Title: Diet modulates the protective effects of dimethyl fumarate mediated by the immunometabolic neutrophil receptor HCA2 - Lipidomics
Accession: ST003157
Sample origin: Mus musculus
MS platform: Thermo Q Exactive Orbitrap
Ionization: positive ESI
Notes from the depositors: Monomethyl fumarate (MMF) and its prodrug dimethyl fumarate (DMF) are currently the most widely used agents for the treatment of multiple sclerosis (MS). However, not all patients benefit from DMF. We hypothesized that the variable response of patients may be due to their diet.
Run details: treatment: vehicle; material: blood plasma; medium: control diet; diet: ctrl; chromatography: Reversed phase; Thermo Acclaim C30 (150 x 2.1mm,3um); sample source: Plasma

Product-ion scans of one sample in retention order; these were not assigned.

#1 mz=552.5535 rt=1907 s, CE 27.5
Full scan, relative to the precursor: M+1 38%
492.497 : 1.00
91.949 : 0.04

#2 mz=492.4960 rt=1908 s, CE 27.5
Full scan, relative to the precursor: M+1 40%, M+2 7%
492.498 : 1.00
91.953 : 0.12
409.160 : 0.07
122.056 : 0.06
131.148 : 0.05
78.085 : 0.04

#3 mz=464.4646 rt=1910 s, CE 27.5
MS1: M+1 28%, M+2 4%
464.466 : 1.00
91.949 : 0.07
327.197 : 0.05
178.853 : 0.05

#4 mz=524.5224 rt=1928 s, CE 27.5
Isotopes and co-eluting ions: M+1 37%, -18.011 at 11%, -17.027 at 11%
464.466 : 1.00

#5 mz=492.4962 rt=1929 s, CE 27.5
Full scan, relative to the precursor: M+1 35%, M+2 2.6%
492.497 : 1.00
91.951 : 0.17
455.820 : 0.07
183.776 : 0.06

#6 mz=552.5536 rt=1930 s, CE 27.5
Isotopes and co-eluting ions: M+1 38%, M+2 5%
492.498 : 1.00
91.950 : 0.05

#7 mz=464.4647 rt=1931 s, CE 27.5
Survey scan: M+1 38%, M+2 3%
464.466 : 1.00
91.950 : 0.09
103.858 : 0.04
135.877 : 0.04

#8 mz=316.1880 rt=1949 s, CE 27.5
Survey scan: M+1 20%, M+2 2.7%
316.189 : 1.00
91.953 : 0.05
260.126 : 0.04
130.873 : 0.04
189.093 : 0.04
205.117 : 0.03
132.832 : 0.03
101.076 : 0.03

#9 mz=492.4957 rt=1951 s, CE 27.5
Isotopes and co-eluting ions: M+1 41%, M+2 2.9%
492.496 : 1.00
91.949 : 0.09
91.954 : 0.07
391.823 : 0.07
334.885 : 0.07
90.977 : 0.06
346.829 : 0.06
58.061 : 0.04
52.963 : 0.04

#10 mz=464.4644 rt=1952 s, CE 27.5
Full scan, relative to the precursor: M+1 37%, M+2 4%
464.466 : 1.00
91.951 : 0.12
128.010 : 0.04
214.861 : 0.04
357.026 : 0.04
112.112 : 0.04
136.992 : 0.04
79.022 : 0.04
65.077 : 0.03

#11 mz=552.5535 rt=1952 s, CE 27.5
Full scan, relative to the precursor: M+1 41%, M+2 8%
492.497 : 1.00
91.951 : 0.06

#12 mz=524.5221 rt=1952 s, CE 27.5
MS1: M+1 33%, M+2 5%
464.466 : 1.00
91.951 : 0.05

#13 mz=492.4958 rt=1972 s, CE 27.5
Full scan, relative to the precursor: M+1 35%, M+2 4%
492.498 : 1.00
91.951 : 0.11
432.375 : 0.07
83.911 : 0.07
115.091 : 0.06
54.906 : 0.06
51.068 : 0.05

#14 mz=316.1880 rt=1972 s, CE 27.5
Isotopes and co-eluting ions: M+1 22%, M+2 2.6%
316.189 : 1.00
260.127 : 0.05
244.144 : 0.04
256.269 : 0.04
237.299 : 0.03
91.950 : 0.03
270.957 : 0.03

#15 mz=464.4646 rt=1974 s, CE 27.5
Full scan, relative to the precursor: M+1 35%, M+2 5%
464.466 : 1.00
91.951 : 0.11
339.660 : 0.04
324.882 : 0.04
381.799 : 0.04
297.966 : 0.04

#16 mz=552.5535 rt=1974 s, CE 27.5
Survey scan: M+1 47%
492.498 : 1.00
91.952 : 0.05

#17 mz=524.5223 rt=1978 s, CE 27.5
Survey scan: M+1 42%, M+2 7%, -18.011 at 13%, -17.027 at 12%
464.466 : 1.00
91.953 : 0.05

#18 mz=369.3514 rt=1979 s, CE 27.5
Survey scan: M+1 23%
369.352 : 1.00
91.953 : 0.81
154.083 : 0.47
363.397 : 0.45
324.326 : 0.43
87.011 : 0.41
89.950 : 0.40
127.129 : 0.39
61.921 : 0.34

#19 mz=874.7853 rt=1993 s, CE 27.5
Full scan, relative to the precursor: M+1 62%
91.951 : 1.00
409.588 : 0.26
82.793 : 0.22
84.170 : 0.22
204.259 : 0.20
71.529 : 0.17
63.475 : 0.17
67.855 : 0.16

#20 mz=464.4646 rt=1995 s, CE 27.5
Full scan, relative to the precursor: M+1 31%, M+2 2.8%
464.466 : 1.00
91.953 : 0.08
227.936 : 0.05
368.211 : 0.05
91.995 : 0.04

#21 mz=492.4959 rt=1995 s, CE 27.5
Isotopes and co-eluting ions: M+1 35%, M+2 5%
492.498 : 1.00
91.954 : 0.09
364.843 : 0.06
412.507 : 0.06

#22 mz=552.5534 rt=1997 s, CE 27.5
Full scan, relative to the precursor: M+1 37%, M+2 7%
492.497 : 1.00
91.952 : 0.05

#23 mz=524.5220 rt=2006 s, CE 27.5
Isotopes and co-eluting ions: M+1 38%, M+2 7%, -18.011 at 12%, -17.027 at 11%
464.466 : 1.00
91.952 : 0.03

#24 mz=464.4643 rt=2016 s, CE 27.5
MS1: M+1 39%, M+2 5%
464.466 : 1.00
91.950 : 0.07
91.954 : 0.06
79.893 : 0.04
50.049 : 0.03
66.895 : 0.03

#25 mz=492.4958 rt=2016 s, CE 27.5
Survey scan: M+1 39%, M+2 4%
492.498 : 1.00
91.952 : 0.09
403.696 : 0.06
305.103 : 0.06

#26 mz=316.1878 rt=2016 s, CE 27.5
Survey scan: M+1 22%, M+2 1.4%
316.189 : 1.00
260.125 : 0.04
302.376 : 0.04
91.950 : 0.04

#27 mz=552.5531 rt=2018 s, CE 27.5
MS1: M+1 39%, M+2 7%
492.497 : 1.00
91.954 : 0.03
91.949 : 0.03

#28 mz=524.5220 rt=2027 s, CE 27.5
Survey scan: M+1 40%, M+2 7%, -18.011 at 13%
464.466 : 1.00
91.954 : 0.04

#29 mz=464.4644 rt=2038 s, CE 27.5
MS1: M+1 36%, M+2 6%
464.466 : 1.00
91.952 : 0.11
256.100 : 0.04
94.973 : 0.04

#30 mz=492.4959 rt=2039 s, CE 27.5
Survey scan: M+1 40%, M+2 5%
492.498 : 1.00
91.953 : 0.06
276.174 : 0.06
448.186 : 0.05
172.878 : 0.05
77.942 : 0.04
133.996 : 0.04
104.074 : 0.04
